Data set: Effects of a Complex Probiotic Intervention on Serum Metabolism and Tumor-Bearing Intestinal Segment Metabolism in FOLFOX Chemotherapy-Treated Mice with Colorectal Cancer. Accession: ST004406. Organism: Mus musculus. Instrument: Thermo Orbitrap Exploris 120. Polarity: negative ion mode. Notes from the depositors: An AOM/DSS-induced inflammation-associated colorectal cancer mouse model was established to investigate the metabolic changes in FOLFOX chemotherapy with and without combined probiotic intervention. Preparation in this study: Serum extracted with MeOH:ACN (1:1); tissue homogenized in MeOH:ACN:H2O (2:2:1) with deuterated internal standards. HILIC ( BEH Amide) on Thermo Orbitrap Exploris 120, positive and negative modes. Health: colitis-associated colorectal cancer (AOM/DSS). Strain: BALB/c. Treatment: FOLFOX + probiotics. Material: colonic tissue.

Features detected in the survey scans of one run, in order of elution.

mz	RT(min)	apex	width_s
160.076	1.53	2.6e5	4
190.035	1.54	1.7e6	31
288.619	1.54	4.1e5	11
305.054	1.54	4.0e5	5
103.037	1.54	2.6e5	9
332.072	1.54	1.9e5	5
146.024	1.54	1.7e5	27
242.996	1.54	1.4e5	3
233.029	1.55	1.0e6	30
102.019	1.55	7.6e5	32
410.151	1.55	7.0e5	5
437.170	1.55	5.5e5	6
162.939	1.55	4.7e5	20
263.139	1.55	3.8e5	5
155.983	1.55	3.4e5	16
572.241	1.55	2.8e5	5
588.215	1.55	2.0e5	5
470.278	1.55	2.0e5	8
257.042	1.55	1.9e5	14
599.260	1.55	1.7e5	4
255.018	1.56	9.0e5	33
141.980	1.56	6.8e5	5
374.174	1.56	6.7e5	5
392.210	1.56	6.3e5	7
192.033	1.56	5.6e5	6
197.942	1.56	3.6e5	5
240.935	1.56	3.4e5	5
256.012	1.56	2.2e5	28
407.279	1.56	2.0e5	7
171.957	1.56	1.8e5	13
199.939	1.56	1.8e5	3
213.916	1.56	1.8e5	3
429.193	1.56	1.7e5	4
290.051	1.57	9.1e5	26
224.961	1.57	8.0e5	5
272.040	1.57	5.7e5	26
261.127	1.57	3.9e5	7
412.178	1.57	2.5e5	9
372.213	1.57	1.9e5	10
187.051	1.57	1.6e5	24
443.255	1.57	1.6e5	7
243.027	1.57	1.4e5	9
334.085	1.58	1.4e6	4
467.300	1.58	2.5e5	9
102.031	1.59	8.8e5	29
375.108	1.59	7.1e5	5
289.067	1.59	6.8e5	26
180.027	1.59	6.0e5	17
257.014	1.59	2.6e5	5
843.612	1.59	2.1e5	7
524.317	1.59	2.1e5	7
178.050	1.59	2.0e5	4
283.190	1.59	1.8e5	9
184.097	1.59	1.8e5	8
221.055	1.59	1.6e5	3
223.075	1.60	1.1e6	4
188.092	1.60	1.0e6	5
182.075	1.60	8.3e5	5
241.040	1.60	6.5e5	4
219.058	1.60	4.7e5	4
240.035	1.60	4.5e5	24
268.059	1.60	4.1e5	4
180.033	1.60	4.1e5	4
265.084	1.60	3.8e5	4
374.124	1.60	3.8e5	5
357.097	1.60	3.6e5	4
276.071	1.60	3.2e5	21
99.021	1.60	2.9e5	17
458.347	1.60	2.8e5	7
139.092	1.60	2.5e5	4
243.037	1.60	2.3e5	4
219.038	1.60	2.3e5	11
341.099	1.60	2.1e5	3
304.095	1.60	2.1e5	4
284.033	1.60	1.8e5	4
434.302	1.60	1.8e5	7
310.115	1.60	1.6e5	3
259.011	1.60	1.4e5	5
845.628	1.61	1.1e6	9
847.640	1.61	9.3e5	8
871.689	1.61	8.7e5	6
176.038	1.61	8.2e5	4
874.661	1.61	6.8e5	7
111.947	1.61	4.5e5	33
285.206	1.61	2.9e5	9
131.034	1.61	2.9e5	15
196.001	1.61	2.4e5	32
143.991	1.61	2.4e5	23
740.554	1.61	2.0e5	5
870.630	1.61	1.7e5	7
295.608	1.61	1.5e5	6
202.054	1.61	1.5e5	5
869.672	1.62	1.3e6	7
872.648	1.62	9.0e5	7
98.021	1.62	5.8e5	13
98.028	1.62	5.4e5	15
159.029	1.62	4.5e5	28
155.020	1.62	3.7e5	33
843.658	1.62	2.9e5	6
867.657	1.62	2.4e5	6
185.038	1.62	2.2e5	18
406.197	1.62	2.1e5	4
224.048	1.62	2.0e5	13
197.807	1.62	1.7e5	21
172.097	1.64	1.1e6	5
98.027	1.64	1.0e6	5
333.111	1.64	9.9e5	5
98.029	1.64	4.3e5	5
819.605	1.64	3.3e5	7
764.596	1.64	3.2e5	7
354.039	1.64	3.1e5	11
273.006	1.64	2.7e5	5
113.024	1.64	2.0e5	28
247.054	1.64	2.0e5	13
469.192	1.64	1.9e5	4
98.032	1.64	1.7e5	6
405.187	1.64	1.4e5	3
117.055	1.65	1.6e6	5
199.037	1.65	1.3e6	5
429.295	1.65	6.0e5	4
213.066	1.65	4.9e5	11
201.033	1.65	4.5e5	5
818.596	1.65	3.8e5	13
396.107	1.65	3.4e5	5
844.614	1.65	2.9e5	9
163.061	1.65	2.7e5	6
841.642	1.65	2.6e5	5
442.174	1.65	1.9e5	5
208.061	1.65	1.8e5	4
112.003	1.65	1.7e5	31
369.088	1.65	1.6e5	3
192.958	1.66	2.3e5	24
817.597	1.66	2.1e5	7
245.092	1.66	1.8e5	6
259.038	1.66	1.5e5	7
79.957	1.67	1.0e6	33
233.042	1.67	6.5e5	5
177.040	1.67	6.1e5	30
815.625	1.67	3.7e5	7
249.016	1.67	3.2e5	5
294.077	1.67	2.8e5	23
441.239	1.67	2.6e5	5
293.064	1.67	2.6e5	3
561.341	1.67	2.4e5	3
277.050	1.67	2.4e5	15
208.998	1.67	2.1e5	3
293.051	1.67	2.0e5	7
272.054	1.67	1.8e5	3
817.640	1.67	1.7e5	5
224.972	1.67	1.6e5	3
413.275	1.67	1.5e5	3
766.565	1.68	9.6e5	9
405.263	1.68	7.8e5	7
142.025	1.68	4.1e5	35
295.061	1.68	3.9e5	23
741.542	1.68	3.8e5	9
415.280	1.68	3.6e5	4
364.069	1.68	3.6e5	4
849.531	1.68	3.0e5	7
838.485	1.68	2.9e5	6
275.031	1.68	2.9e5	3
248.012	1.68	2.7e5	3
865.506	1.68	2.6e5	6
182.012	1.68	2.5e5	3
158.082	1.68	2.4e5	5
588.359	1.68	2.4e5	3
881.636	1.68	2.4e5	3
97.040	1.68	2.3e5	29
525.363	1.68	2.0e5	3
218.005	1.68	2.0e5	20
811.467	1.68	1.8e5	5
435.208	1.68	1.8e5	4
213.087	1.68	1.7e5	16
851.589	1.68	1.5e5	3
792.584	1.69	1.0e6	7
382.080	1.69	8.4e5	4
390.194	1.69	8.1e5	7
790.569	1.69	7.4e5	6
84.620	1.69	6.6e5	3
253.048	1.69	4.6e5	4
214.108	1.69	3.9e5	23
381.096	1.69	3.7e5	4
142.050	1.69	3.0e5	6
228.027	1.69	2.8e5	16
197.056	1.69	2.7e5	30
226.030	1.69	2.0e5	3
879.619	1.69	1.8e5	4
219.175	1.69	1.7e5	42
929.565	1.69	1.7e5	4
187.097	1.69	1.6e5	5
125.035	1.69	1.5e5	25
158.988	1.69	1.4e5	23
789.610	1.70	1.5e6	6
787.595	1.70	1.5e6	6
115.040	1.70	1.1e6	6
327.134	1.70	3.5e5	4
148.043	1.70	2.9e5	5
231.044	1.70	2.5e5	3
795.494	1.70	2.3e5	6
227.201	1.70	1.8e5	25
763.553	1.71	1.5e6	7
735.519	1.71	7.7e5	6
518.360	1.71	4.4e5	5
822.511	1.71	4.0e5	7
875.575	1.71	3.4e5	6
81.949	1.71	3.2e5	6
892.618	1.71	2.8e5	4
296.099	1.71	2.6e5	7
235.973	1.71	2.4e5	21
775.594	1.71	2.2e5	5
837.594	1.71	2.1e5	5
112.015	1.71	1.7e5	30
800.589	1.72	1.3e6	6
84.620	1.72	1.1e6	3
803.589	1.72	8.1e5	5
762.540	1.72	6.9e5	7
805.600	1.72	6.2e5	6
843.583	1.72	6.0e5	5
203.022	1.72	4.6e5	24
84.732	1.72	4.1e5	5
687.547	1.72	3.4e5	6
84.951	1.72	2.8e5	7
819.539	1.72	2.7e5	5
891.569	1.72	2.1e5	5
216.123	1.72	1.9e5	3
80.965	1.74	9.6e5	4
361.124	1.74	6.4e5	13
110.975	1.74	4.6e5	5
859.555	1.74	3.7e5	5
786.575	1.74	2.9e5	7
366.134	1.74	2.9e5	10
750.539	1.74	2.6e5	6
566.379	1.74	2.5e5	4
846.559	1.74	2.1e5	5
835.511	1.74	2.1e5	4
428.158	1.74	2.0e5	3
347.108	1.74	1.7e5	14
374.075	1.74	1.7e5	3
630.375	1.74	1.6e5	5
365.013	1.74	1.6e5	15
119.017	1.74	1.5e5	26
903.591	1.74	1.5e5	7
979.630	1.75	1.1e6	3
747.563	1.75	8.4e5	5
492.344	1.75	8.1e5	5
146.028	1.75	6.2e5	5
392.181	1.75	5.6e5	4
723.519	1.75	2.7e5	6
183.027	1.75	2.4e5	11
156.990	1.76	1.7e6	26
490.329	1.76	1.5e6	5
564.365	1.76	1.3e6	5
555.135	1.76	6.5e5	3
605.319	1.76	6.5e5	5
148.007	1.76	6.3e5	5
359.067	1.76	5.8e5	4
313.041	1.76	5.4e5	5
626.344	1.76	4.8e5	5
578.300	1.76	4.3e5	6
567.339	1.76	3.8e5	5
362.041	1.76	3.7e5	3
733.547	1.76	3.6e5	4
434.238	1.76	3.5e5	5
335.022	1.76	3.4e5	3
162.023	1.76	3.4e5	5
455.176	1.76	3.2e5	5
467.300	1.76	2.8e5	6
378.015	1.76	2.7e5	3
350.996	1.76	2.6e5	3
376.096	1.76	2.6e5	3
1164.862	1.76	2.5e5	3
219.977	1.76	2.4e5	23
516.303	1.76	2.4e5	3
138.055	1.76	2.4e5	5
315.037	1.76	2.3e5	3
468.106	1.76	2.2e5	3
893.551	1.76	2.2e5	3
929.513	1.76	1.9e5	3
299.046	1.76	1.7e5	3
373.052	1.76	1.7e5	3
156.066	1.76	1.5e5	26
905.515	1.77	1.2e6	4
869.552	1.77	1.0e6	4
388.178	1.77	6.0e5	7
371.242	1.77	5.8e5	11
340.059	1.77	4.5e5	5
455.111	1.77	3.8e5	3
469.090	1.77	3.3e5	3
562.349	1.77	3.1e5	5
478.328	1.77	2.6e5	5
451.080	1.77	2.5e5	3
375.041	1.77	2.3e5	3
120.020	1.77	2.0e5	33
154.050	1.77	1.5e5	13
171.056	1.77	1.5e5	25
114.056	1.77	1.5e5	30
229.155	1.78	1.6e6	7
541.324	1.78	1.3e6	5
907.529	1.78	1.0e6	4
547.274	1.78	9.4e5	5
528.308	1.78	8.3e5	5
656.337	1.78	7.2e5	5
485.090	1.78	6.7e5	13
563.248	1.78	6.6e5	5
742.384	1.78	6.4e5	3
725.397	1.78	6.2e5	5
520.256	1.78	6.2e5	5
98.394	1.78	5.6e5	3
95.025	1.78	4.8e5	28
756.400	1.78	4.4e5	3
536.230	1.78	4.2e5	4
133.050	1.78	3.9e5	7
546.316	1.78	3.9e5	4
867.537	1.78	3.8e5	4
540.324	1.78	3.8e5	7
476.312	1.78	3.6e5	5
549.290	1.78	3.5e5	3
640.344	1.78	3.3e5	5
308.000	1.78	2.6e5	34
727.412	1.78	2.6e5	4
655.356	1.78	2.1e5	4
565.266	1.78	2.1e5	3
72.009	1.78	2.1e5	30
454.118	1.78	2.0e5	9
194.056	1.78	2.0e5	32
158.061	1.78	1.8e5	27
522.253	1.78	1.5e5	3
253.038	1.78	1.5e5	26
486.297	1.79	1.7e6	5
909.546	1.79	1.5e6	4
927.615	1.79	1.5e6	4
155.001	1.79	1.1e6	28
941.634	1.79	7.6e5	4
272.095	1.79	5.8e5	3
653.340	1.79	5.8e5	5
527.310	1.79	4.9e5	5
98.021	1.79	4.3e5	4
423.154	1.79	4.1e5	5
386.075	1.79	3.0e5	11
693.381	1.79	2.9e5	3
98.171	1.79	2.8e5	3
577.360	1.79	2.6e5	3
360.158	1.79	2.4e5	5
554.302	1.79	2.1e5	4
166.062	1.79	1.9e5	34
562.290	1.79	1.9e5	4
227.066	1.79	1.6e5	24
620.285	1.79	1.6e5	3
544.300	1.80	1.3e6	5
525.293	1.80	1.3e6	5
98.395	1.80	1.1e6	3
293.175	1.80	9.9e5	32
275.022	1.80	7.3e5	5
560.273	1.80	7.1e5	5
488.090	1.80	5.5e5	11
98.506	1.80	5.3e5	4
88.040	1.80	4.8e5	28
714.352	1.80	3.7e5	3
226.082	1.80	3.7e5	4
913.575	1.80	3.3e5	3
243.134	1.80	3.2e5	4
967.548	1.80	2.9e5	3
947.583	1.80	2.8e5	3
523.276	1.80	2.1e5	4
286.103	1.80	2.0e5	3
74.024	1.80	1.8e5	19
620.352	1.80	1.7e5	3
487.235	1.80	1.7e5	4
328.161	1.80	1.7e5	3
350.057	1.80	1.6e5	9
149.045	1.80	1.6e5	27
578.343	1.81	1.7e6	4
247.111	1.81	1.5e6	4
977.587	1.81	9.5e5	3
130.014	1.81	8.8e5	19
923.586	1.81	7.0e5	3
652.309	1.81	6.7e5	5
517.281	1.81	6.4e5	3
871.528	1.81	5.2e5	3
596.285	1.81	3.5e5	3
484.280	1.81	3.4e5	5
636.422	1.81	3.2e5	3
581.319	1.81	3.1e5	7
142.020	1.81	2.9e5	25
921.569	1.81	2.8e5	3
263.076	1.81	2.8e5	5
86.024	1.81	2.5e5	30
148.040	1.81	2.4e5	26
112.040	1.81	2.3e5	23
87.020	1.81	2.3e5	3
777.381	1.81	2.3e5	3
443.172	1.81	1.9e5	3
955.613	1.81	1.7e5	3
114.936	1.81	1.7e5	20
407.279	1.81	1.4e5	10
109.040	1.82	1.2e6	15
499.277	1.82	9.1e5	5
951.571	1.82	7.6e5	3
190.017	1.82	5.9e5	4
83.025	1.82	4.6e5	29
